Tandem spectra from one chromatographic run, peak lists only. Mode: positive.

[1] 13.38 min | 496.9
• [283.5, 100]
• [89.1, 69]
• [133.2, 52]
• [177.3, 19]
• [284.5, 15]
• [496.9, 8]
• [239.4, 7]
• [479.9, 5]
• [195.3, 4]
• [134.2, 4]

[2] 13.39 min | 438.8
• [239.4, 100]
• [89.1, 50]
• [133.2, 42]
• [240.4, 8]
• [177.3, 7]
• [421.8, 6]
• [130.2, 5]
• [151.2, 5]
• [195.3, 5]

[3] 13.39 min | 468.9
• [283.5, 100]
• [89.1, 70]
• [133.2, 49]
• [468.9, 35]
• [177.3, 17]
• [284.5, 11]
• [451.8, 10]
• [239.4, 8]
• [81.2, 5]
• [69.1, 5]

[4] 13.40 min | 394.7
• [195.3, 100]
• [89.1, 51]
• [133.2, 32]
• [196.3, 8]
• [177.3, 6]
• [151.2, 6]
• [130.2, 5]
• [107.2, 4]
• [377.7, 4]

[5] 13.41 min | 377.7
• [89.1, 100]
• [338.7, 80]
• [195.3, 73]
• [196.3, 49]
• [133.2, 46]
• [151.2, 30]
• [173.5, 26]
• [90.2, 23]
• [134.2, 17]
• [107.2, 12]

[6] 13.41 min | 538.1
• [282.6, 100]
• [299.6, 38]
• [281.6, 34]
• [538.1, 31]
• [283.6, 23]
• [300.6, 9]
• [173.5, 2]

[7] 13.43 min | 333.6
• [89.1, 100]
• [151.2, 71]
• [71.2, 15]
• [85.2, 13]
• [133.2, 13]
• [173.5, 10]
• [59.1, 6]
• [107.2, 5]
• [130.2, 5]
• [152.3, 3]

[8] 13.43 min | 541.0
• [89.1, 100]
• [133.2, 97]
• [327.5, 73]
• [328.5, 44]
• [177.3, 22]
• [134.2, 14]
• [329.5, 13]
• [90.2, 13]
• [101.2, 12]
• [239.4, 9]

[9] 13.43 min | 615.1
• [89.1, 100]
• [415.7, 85]
• [133.2, 85]
• [615.1, 52]
• [177.3, 29]
• [416.7, 18]
• [598.0, 14]
• [130.2, 9]
• [221.4, 8]
• [599.1, 7]

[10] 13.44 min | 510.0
• [282.6, 100]
• [254.5, 95]
• [510.0, 57]
• [271.5, 33]
• [281.6, 32]
• [299.6, 32]
• [253.5, 31]
• [283.6, 19]
• [255.5, 16]
• [300.6, 8]

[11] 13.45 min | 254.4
• [198.3, 100]
• [254.4, 47]
• [173.5, 15]
• [254.5, 6]
• [83.1, 5]
• [107.1, 5]
• [179.0, 4]
• [100.8, 4]
• [143.2, 4]
• [154.7, 4]

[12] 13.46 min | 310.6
• [161.3, 100]
• [135.2, 59]
• [310.6, 33]
• [270.5, 31]
• [310.5, 15]
• [83.2, 10]
• [69.1, 10]
• [177.2, 9]
• [173.5, 9]
• [293.6, 8]

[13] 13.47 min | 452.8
• [239.4, 100]
• [89.1, 48]
• [133.2, 37]
• [240.4, 8]
• [177.3, 7]
• [173.5, 5]
• [151.2, 5]
• [130.2, 4]
• [195.3, 4]
• [435.8, 4]

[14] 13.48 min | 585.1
• [371.6, 100]
• [89.1, 89]
• [133.2, 71]
• [585.1, 27]
• [177.3, 23]
• [372.6, 18]
• [173.5, 10]
• [221.4, 6]
• [283.5, 5]
• [90.2, 4]

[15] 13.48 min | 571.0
• [89.1, 100]
• [133.2, 80]
• [372.6, 58]
• [371.6, 46]
• [532.0, 33]
• [173.5, 21]
• [373.6, 17]
• [134.2, 16]
• [177.3, 16]
• [90.2, 14]

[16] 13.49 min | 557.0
• [89.1, 100]
• [371.6, 99]
• [133.2, 92]
• [557.0, 27]
• [177.3, 25]
• [173.5, 21]
• [372.6, 19]
• [327.5, 10]
• [540.0, 9]
• [90.2, 7]

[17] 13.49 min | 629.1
• [89.1, 100]
• [415.7, 96]
• [133.2, 84]
• [629.1, 41]
• [177.3, 25]
• [416.7, 20]
• [629.0, 15]
• [134.2, 8]
• [588.1, 7]
• [87.1, 7]

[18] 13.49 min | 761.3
• [133.2, 100]
• [547.9, 95]
• [89.1, 76]
• [761.3, 69]
• [177.3, 35]
• [548.9, 30]
• [173.5, 24]
• [87.1, 10]
• [130.2, 9]
• [221.4, 9]

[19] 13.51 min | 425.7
• [425.7, 100]
• [89.1, 42]
• [239.4, 34]
• [240.4, 33]
• [133.2, 26]
• [173.5, 19]
• [134.2, 9]
• [409.7, 8]
• [90.2, 7]
• [408.7, 7]

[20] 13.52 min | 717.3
• [89.1, 100]
• [133.2, 92]
• [503.8, 73]
• [717.3, 48]
• [177.3, 29]
• [504.8, 23]
• [87.1, 9]
• [130.2, 8]
• [134.2, 7]
• [221.4, 7]

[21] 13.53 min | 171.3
• [171.3, 100]
• [72.1, 81]
• [89.2, 59]
• [55.1, 19]
• [83.2, 17]
• [130.3, 15]
• [63.0, 7]
• [109.7, 4]
• [75.8, 3]
• [77.2, 3]

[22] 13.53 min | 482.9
• [283.5, 100]
• [89.1, 73]
• [133.2, 53]
• [177.3, 19]
• [465.8, 18]
• [284.5, 15]
• [466.8, 8]
• [482.9, 8]
• [130.2, 6]
• [71.2, 4]

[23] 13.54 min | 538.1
• [282.6, 100]
• [299.6, 36]
• [281.6, 33]
• [538.1, 29]
• [283.6, 20]
• [300.6, 7]
• [173.5, 3]

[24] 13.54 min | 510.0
• [282.6, 100]
• [254.5, 99]
• [510.0, 65]
• [271.5, 35]
• [281.6, 35]
• [299.6, 34]
• [253.5, 33]
• [283.6, 22]
• [255.5, 19]
• [272.5, 7]

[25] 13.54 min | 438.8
• [239.4, 100]
• [89.1, 84]
• [133.2, 75]
• [240.4, 74]
• [422.8, 41]
• [134.2, 23]
• [90.2, 15]
• [177.3, 11]
• [241.4, 8]
• [71.2, 7]

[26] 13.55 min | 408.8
• [195.3, 100]
• [89.1, 51]
• [133.2, 30]
• [196.3, 7]
• [177.3, 7]
• [151.2, 5]
• [107.2, 4]
• [173.5, 4]
• [363.7, 4]
• [391.7, 4]

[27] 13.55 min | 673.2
• [89.1, 100]
• [133.2, 98]
• [459.7, 92]
• [673.2, 46]
• [177.3, 31]
• [460.7, 23]
• [130.2, 9]
• [87.1, 8]
• [221.4, 6]
• [134.2, 6]

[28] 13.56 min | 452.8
• [239.4, 100]
• [89.1, 51]
• [133.2, 41]
• [177.3, 8]
• [240.4, 8]
• [173.5, 5]
• [407.7, 4]
• [195.3, 4]
• [151.2, 4]
• [435.8, 4]

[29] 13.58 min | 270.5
• [270.5, 100]
• [158.3, 26]
• [57.1, 23]
• [270.6, 21]
• [71.2, 19]
• [230.5, 14]
• [173.5, 12]
• [199.4, 4]
• [225.4, 3]
• [58.1, 3]

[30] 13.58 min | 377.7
• [89.1, 100]
• [195.3, 79]
• [133.2, 48]
• [151.2, 24]
• [71.2, 22]
• [73.1, 15]
• [85.2, 12]
• [177.3, 10]
• [173.5, 9]
• [107.2, 8]

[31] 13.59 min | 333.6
• [89.1, 100]
• [151.2, 56]
• [71.2, 32]
• [90.2, 28]
• [85.2, 21]
• [152.3, 20]
• [133.2, 15]
• [173.5, 15]
• [134.2, 12]
• [173.5, 11]

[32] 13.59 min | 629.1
• [415.7, 100]
• [133.2, 100]
• [89.1, 99]
• [629.1, 42]
• [177.3, 31]
• [416.7, 21]
• [130.2, 10]
• [87.1, 7]
• [221.4, 6]
• [134.2, 5]

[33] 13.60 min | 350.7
• [151.2, 100]
• [89.1, 94]
• [333.6, 28]
• [133.2, 21]
• [71.2, 20]
• [85.2, 13]
• [334.6, 6]
• [152.3, 5]
• [130.2, 5]
• [107.2, 5]

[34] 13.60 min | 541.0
• [327.5, 100]
• [133.2, 71]
• [89.1, 68]
• [328.5, 22]
• [177.3, 17]
• [541.0, 13]
• [130.2, 6]
• [134.2, 5]
• [283.5, 4]
• [239.4, 4]

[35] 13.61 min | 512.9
• [327.5, 100]
• [89.1, 82]
• [133.2, 74]
• [285.4, 21]
• [177.3, 20]
• [328.5, 19]
• [512.9, 14]
• [341.5, 11]
• [283.5, 10]
• [495.9, 10]

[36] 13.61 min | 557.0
• [371.6, 100]
• [133.2, 96]
• [89.1, 92]
• [372.6, 27]
• [177.3, 25]
• [557.0, 25]
• [341.5, 15]
• [327.5, 11]
• [173.5, 10]
• [285.4, 10]

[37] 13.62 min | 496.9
• [283.5, 100]
• [89.1, 99]
• [284.5, 74]
• [133.2, 70]
• [173.5, 20]
• [177.3, 17]
• [134.2, 17]
• [90.2, 15]
• [285.5, 12]
• [173.5, 8]

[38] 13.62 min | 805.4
• [133.2, 100]
• [805.4, 89]
• [89.1, 80]
• [591.9, 65]
• [592.9, 55]
• [177.3, 31]
• [173.5, 24]
• [146.8, 14]
• [146.9, 13]
• [421.3, 13]

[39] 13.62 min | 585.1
• [371.6, 100]
• [89.1, 83]
• [133.2, 72]
• [585.1, 25]
• [177.3, 24]
• [372.6, 20]
• [130.2, 9]
• [283.5, 5]
• [327.5, 5]
• [221.4, 4]

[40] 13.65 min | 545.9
• [545.9, 100]
• [173.5, 11]
• [173.5, 10]
• [208.4, 3]
• [176.4, 2]
• [492.6, 2]
• [219.7, 2]
• [79.2, 2]
• [100.3, 2]
• [84.8, 2]

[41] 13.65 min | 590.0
• [590.0, 100]
• [173.5, 20]
• [590.1, 8]
• [195.3, 6]
• [213.6, 4]
• [503.2, 4]
• [574.6, 4]
• [152.6, 3]
• [564.9, 3]
• [268.7, 3]

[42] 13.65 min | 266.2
• [225.4, 100]
• [130.1, 31]
• [266.5, 26]
• [100.2, 25]
• [63.0, 21]
• [210.4, 10]
• [91.1, 8]
• [143.3, 7]
• [173.5, 6]
• [185.1, 6]

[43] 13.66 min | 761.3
• [133.2, 100]
• [547.9, 79]
• [761.3, 69]
• [89.1, 67]
• [177.3, 32]
• [548.9, 20]
• [173.5, 18]
• [130.2, 9]
• [87.1, 8]
• [221.4, 6]

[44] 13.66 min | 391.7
• [89.1, 100]
• [195.3, 97]
• [133.2, 52]
• [149.2, 21]
• [151.2, 17]
• [177.3, 15]
• [87.1, 10]
• [107.2, 8]
• [196.3, 8]
• [71.2, 8]

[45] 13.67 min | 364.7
• [151.2, 100]
• [89.1, 64]
• [73.1, 19]
• [133.2, 14]
• [173.5, 10]
• [71.2, 7]
• [130.2, 5]
• [319.6, 5]
• [152.3, 4]
• [130.1, 3]

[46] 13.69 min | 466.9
• [239.4, 100]
• [133.2, 49]
• [89.1, 46]
• [87.1, 32]
• [466.9, 26]
• [253.4, 21]
• [385.6, 14]
• [173.5, 12]
• [466.8, 9]
• [103.1, 8]

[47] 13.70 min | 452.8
• [239.4, 100]
• [89.1, 45]
• [133.2, 39]
• [240.4, 9]
• [177.3, 7]
• [151.2, 4]
• [130.2, 4]
• [195.3, 3]
• [435.8, 2]
• [134.2, 2]

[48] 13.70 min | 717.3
• [89.1, 100]
• [133.2, 86]
• [503.8, 63]
• [717.3, 46]
• [177.3, 27]
• [504.8, 21]
• [87.1, 9]
• [221.4, 5]
• [131.2, 5]
• [134.2, 5]

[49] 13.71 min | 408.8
• [195.3, 100]
• [196.3, 57]
• [89.1, 51]
• [133.2, 30]
• [90.2, 12]
• [134.2, 11]
• [151.2, 6]
• [177.3, 6]
• [197.3, 5]
• [107.2, 5]

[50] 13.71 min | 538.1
• [283.6, 100]
• [282.6, 87]
• [282.6, 34]
• [300.6, 33]
• [299.6, 28]
• [281.6, 27]
• [284.6, 9]
• [301.6, 5]
• [173.5, 4]
• [357.4, 3]

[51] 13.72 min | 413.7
• [308.6, 100]
• [173.5, 78]
• [173.5, 33]
• [309.6, 28]
• [209.5, 17]
• [107.8, 16]
• [111.9, 16]
• [126.6, 15]
• [229.3, 15]
• [143.6, 15]

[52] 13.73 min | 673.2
• [89.1, 100]
• [133.2, 96]
• [460.7, 69]
• [459.7, 39]
• [177.3, 33]
• [134.2, 21]
• [461.7, 15]
• [90.2, 12]
• [178.3, 9]
• [87.1, 8]

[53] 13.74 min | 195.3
• [89.1, 100]
• [133.2, 27]
• [195.3, 12]
• [173.5, 10]
• [114.1, 7]
• [154.3, 7]
• [173.5, 5]
• [151.2, 4]
• [130.2, 4]
• [136.2, 3]

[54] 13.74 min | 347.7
• [89.1, 100]
• [151.2, 85]
• [133.2, 15]
• [113.2, 9]
• [173.5, 7]
• [130.1, 5]
• [146.8, 4]
• [146.9, 4]
• [130.2, 4]
• [90.2, 4]

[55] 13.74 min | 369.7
• [369.7, 100]
• [369.6, 45]
• [369.8, 20]
• [173.5, 5]
• [324.6, 4]
• [369.8, 4]
• [177.3, 3]
• [308.6, 1]
• [279.5, 1]
• [172.8, 1]

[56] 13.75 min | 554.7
• [355.4, 100]
• [223.3, 68]
• [371.5, 65]
• [356.4, 44]
• [299.4, 42]
• [285.3, 40]
• [372.5, 33]
• [114.2, 25]
• [225.3, 22]
• [224.3, 13]

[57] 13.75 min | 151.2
• [89.1, 100]
• [151.3, 21]
• [98.6, 20]
• [114.1, 12]
• [151.3, 12]
• [130.2, 11]
• [87.1, 11]
• [110.2, 8]
• [89.6, 8]
• [151.2, 8]

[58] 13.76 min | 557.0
• [133.2, 100]
• [371.6, 90]
• [89.1, 84]
• [357.4, 52]
• [557.0, 29]
• [373.5, 29]
• [374.5, 29]
• [356.4, 26]
• [358.4, 26]
• [223.3, 25]

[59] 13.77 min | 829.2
• [173.5, 100]
• [173.5, 28]
• [355.4, 19]
• [461.1, 10]
• [256.4, 9]
• [176.3, 8]
• [139.9, 8]
• [131.0, 8]
• [192.7, 8]
• [199.7, 7]

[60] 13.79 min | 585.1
• [371.6, 100]
• [89.1, 83]
• [133.2, 78]
• [585.1, 31]
• [177.3, 25]
• [372.6, 21]
• [130.2, 8]
• [327.5, 5]
• [283.5, 5]
• [173.5, 5]

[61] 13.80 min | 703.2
• [89.1, 100]
• [133.2, 84]
• [503.8, 65]
• [173.5, 59]
• [703.2, 30]
• [177.3, 28]
• [87.1, 15]
• [504.8, 13]
• [473.1, 8]
• [91.2, 8]

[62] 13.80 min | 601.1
• [89.1, 100]
• [415.7, 89]
• [133.2, 80]
• [601.1, 48]
• [177.3, 27]
• [416.7, 18]
• [561.1, 15]
• [560.1, 14]
• [584.0, 9]
• [221.4, 7]

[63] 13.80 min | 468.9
• [283.5, 100]
• [89.1, 67]
• [133.2, 55]
• [177.3, 15]
• [284.5, 11]
• [173.5, 10]
• [239.4, 8]
• [451.8, 7]
• [130.2, 6]
• [468.9, 5]

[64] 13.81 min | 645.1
• [89.1, 100]
• [133.2, 77]
• [459.7, 75]
• [645.1, 39]
• [177.3, 26]
• [460.7, 16]
• [173.5, 13]
• [173.5, 10]
• [415.7, 6]
• [221.4, 6]

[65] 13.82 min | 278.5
• [219.3, 100]
• [166.3, 65]
• [278.5, 62]
• [201.2, 30]
• [151.2, 27]
• [173.5, 9]
• [156.1, 2]
• [186.3, 2]
• [242.9, 2]
• [70.1, 2]

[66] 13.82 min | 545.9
• [545.9, 100]
• [173.5, 26]
• [495.9, 4]
• [151.2, 4]
• [334.3, 4]
• [117.5, 4]
• [280.0, 4]
• [89.1, 4]
• [204.4, 4]
• [90.2, 4]

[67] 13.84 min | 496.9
• [283.5, 100]
• [89.1, 58]
• [133.2, 47]
• [284.5, 15]
• [177.3, 14]
• [496.9, 7]
• [479.9, 6]
• [130.2, 6]
• [195.3, 4]
• [239.4, 3]

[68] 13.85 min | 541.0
• [327.5, 100]
• [89.1, 90]
• [133.2, 85]
• [328.5, 23]
• [177.3, 22]
• [541.0, 17]
• [283.5, 6]
• [134.2, 6]
• [523.9, 5]
• [221.4, 5]

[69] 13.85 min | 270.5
• [270.5, 100]
• [270.6, 17]
• [230.5, 10]
• [102.2, 4]
• [173.5, 4]
• [57.1, 4]
• [88.2, 3]
• [116.2, 3]
• [58.1, 3]
• [253.4, 3]

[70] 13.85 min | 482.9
• [283.5, 100]
• [89.1, 54]
• [133.2, 47]
• [177.3, 17]
• [284.5, 15]
• [465.8, 7]
• [482.9, 6]
• [130.2, 5]
• [239.4, 4]
• [195.3, 4]

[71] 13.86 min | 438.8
• [239.4, 100]
• [89.1, 54]
• [133.2, 46]
• [240.4, 9]
• [177.3, 8]
• [421.8, 5]
• [151.2, 5]
• [195.3, 4]
• [130.2, 2]
• [90.2, 2]

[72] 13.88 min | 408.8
• [195.3, 100]
• [196.3, 58]
• [89.1, 57]
• [133.2, 33]
• [134.2, 12]
• [90.2, 10]
• [177.3, 8]
• [151.2, 7]
• [130.2, 6]
• [392.7, 6]

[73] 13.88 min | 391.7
• [195.3, 100]
• [89.1, 95]
• [133.2, 44]
• [151.2, 13]
• [177.3, 11]
• [196.3, 7]
• [107.2, 7]
• [87.1, 6]
• [149.2, 5]
• [130.2, 3]

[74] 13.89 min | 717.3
• [89.1, 100]
• [133.2, 91]
• [717.3, 47]
• [173.5, 34]
• [503.8, 34]
• [177.3, 26]
• [87.1, 13]
• [700.2, 11]
• [504.8, 9]
• [701.2, 7]

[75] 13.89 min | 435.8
• [89.1, 100]
• [239.4, 84]
• [133.2, 73]
• [195.3, 32]
• [173.5, 24]
• [87.1, 17]
• [151.2, 13]
• [177.3, 11]
• [175.3, 7]
• [71.2, 7]

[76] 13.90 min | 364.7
• [151.2, 100]
• [89.1, 62]
• [133.2, 11]
• [130.2, 7]
• [152.3, 6]
• [173.5, 5]
• [71.2, 3]
• [107.2, 3]
• [90.2, 3]
• [85.2, 2]

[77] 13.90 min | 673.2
• [89.1, 100]
• [133.2, 78]
• [673.2, 49]
• [459.7, 38]
• [177.3, 23]
• [656.1, 23]
• [657.2, 13]
• [460.7, 12]
• [85.2, 9]
• [173.5, 8]

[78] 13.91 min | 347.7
• [89.1, 100]
• [151.2, 91]
• [71.2, 30]
• [85.2, 23]
• [133.2, 16]
• [130.2, 14]
• [173.5, 14]
• [173.5, 8]
• [107.2, 7]
• [103.2, 6]

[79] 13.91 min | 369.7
• [369.7, 100]
• [369.8, 30]
• [173.5, 4]
• [369.8, 4]
• [324.6, 4]
• [369.6, 2]
• [146.9, 2]
• [369.6, 2]
• [65.0, 1]
• [118.1, 1]

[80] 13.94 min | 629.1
• [89.1, 100]
• [133.2, 77]
• [629.1, 58]
• [415.7, 54]
• [612.1, 33]
• [177.3, 26]
• [130.2, 11]
• [629.0, 10]
• [613.1, 10]
• [416.7, 10]

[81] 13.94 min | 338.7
• [298.6, 100]
• [338.7, 50]
• [69.1, 24]
• [83.2, 17]
• [97.2, 15]
• [321.6, 15]
• [303.6, 15]
• [173.5, 12]
• [95.2, 11]
• [71.2, 11]

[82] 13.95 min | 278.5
• [219.3, 100]
• [278.5, 73]
• [166.3, 58]
• [201.2, 34]
• [151.2, 24]
• [173.5, 5]
• [146.8, 3]
• [227.0, 2]
• [119.2, 2]
• [172.5, 2]

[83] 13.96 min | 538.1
• [282.6, 100]
• [281.6, 33]
• [299.6, 33]
• [538.1, 32]
• [283.6, 22]
• [300.6, 7]
• [173.5, 2]

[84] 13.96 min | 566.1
• [282.6, 100]
• [310.6, 92]
• [566.1, 64]
• [309.6, 35]
• [299.6, 34]
• [327.7, 32]
• [281.6, 31]
• [311.6, 22]
• [283.6, 18]
• [328.7, 10]

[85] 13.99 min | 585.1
• [89.1, 100]
• [133.2, 93]
• [371.6, 85]
• [585.1, 39]
• [568.0, 28]
• [177.3, 25]
• [372.6, 18]
• [569.0, 13]
• [130.2, 10]
• [173.5, 9]

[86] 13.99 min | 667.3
• [283.5, 100]
• [309.6, 88]
• [667.3, 81]
• [173.5, 17]
• [310.6, 16]
• [284.5, 15]
• [311.6, 9]
• [173.6, 7]
• [173.5, 4]
• [109.2, 4]

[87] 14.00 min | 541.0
• [89.1, 100]
• [133.2, 91]
• [327.5, 83]
• [523.9, 33]
• [177.3, 25]
• [541.0, 24]
• [524.9, 21]
• [328.5, 16]
• [85.2, 11]
• [130.2, 10]

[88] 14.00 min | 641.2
• [283.5, 100]
• [641.2, 44]
• [284.5, 19]
• [173.5, 5]
• [255.5, 3]
• [311.6, 3]

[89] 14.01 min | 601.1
• [135.2, 100]
• [89.1, 96]
• [133.2, 83]
• [415.7, 68]
• [601.1, 40]
• [189.2, 32]
• [177.3, 28]
• [173.5, 20]
• [416.7, 19]
• [560.1, 18]

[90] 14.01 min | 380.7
• [195.3, 100]
• [89.1, 63]
• [133.2, 27]
• [173.5, 24]
• [151.2, 10]
• [339.7, 9]
• [196.3, 8]
• [363.7, 7]
• [107.2, 5]
• [177.3, 5]

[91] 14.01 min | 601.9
• [135.2, 100]
• [189.2, 87]
• [89.1, 33]
• [133.2, 26]
• [416.7, 19]
• [602.1, 16]
• [415.7, 15]
• [321.5, 15]
• [471.7, 11]
• [190.2, 10]

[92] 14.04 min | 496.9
• [283.5, 100]
• [89.1, 96]
• [133.2, 72]
• [479.9, 42]
• [177.3, 23]
• [480.9, 17]
• [284.5, 16]
• [496.9, 12]
• [71.2, 10]
• [130.2, 8]

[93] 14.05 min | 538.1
• [282.6, 100]
• [299.6, 34]
• [281.6, 34]
• [538.1, 33]
• [283.6, 21]
• [300.6, 9]
• [173.5, 3]

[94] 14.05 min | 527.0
• [327.5, 100]
• [133.2, 64]
• [89.1, 63]
• [328.5, 20]
• [177.3, 16]
• [527.0, 16]
• [509.9, 5]
• [239.4, 5]
• [134.2, 3]
• [283.5, 3]

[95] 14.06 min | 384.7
• [338.7, 100]
• [339.7, 26]
• [321.6, 20]
• [97.2, 16]
• [83.2, 15]
• [69.1, 13]
• [303.6, 13]
• [95.2, 10]
• [135.3, 9]
• [81.2, 8]

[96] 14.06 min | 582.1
• [282.6, 100]
• [536.1, 66]
• [538.1, 51]
• [280.5, 43]
• [299.6, 42]
• [281.6, 39]
• [537.1, 28]
• [173.5, 23]
• [297.6, 20]
• [279.6, 18]

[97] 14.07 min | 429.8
• [338.7, 100]
• [429.7, 50]
• [311.6, 24]
• [339.7, 21]
• [191.3, 18]
• [174.2, 11]
• [97.2, 9]
• [173.5, 9]
• [321.6, 9]
• [146.9, 8]

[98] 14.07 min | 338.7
• [338.7, 100]
• [83.2, 34]
• [321.6, 29]
• [69.1, 28]
• [97.2, 27]
• [303.6, 22]
• [95.2, 20]
• [81.2, 16]
• [135.3, 15]
• [71.2, 15]

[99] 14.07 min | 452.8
• [239.4, 100]
• [89.1, 74]
• [133.2, 53]
• [435.8, 42]
• [177.3, 10]
• [436.8, 10]
• [71.2, 8]
• [240.4, 8]
• [151.2, 5]
• [85.2, 5]

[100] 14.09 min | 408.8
• [195.3, 100]
• [89.1, 63]
• [391.7, 41]
• [133.2, 40]
• [71.2, 11]
• [392.7, 10]
• [177.3, 9]
• [130.2, 7]
• [151.2, 6]
• [196.3, 6]

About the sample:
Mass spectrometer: Orbitrap ID-X
Method: Orbitrap ID-X, positive mode, MS2
Run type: pooled QC
Project: DOM Interlab-LCMS 2021 - lab13
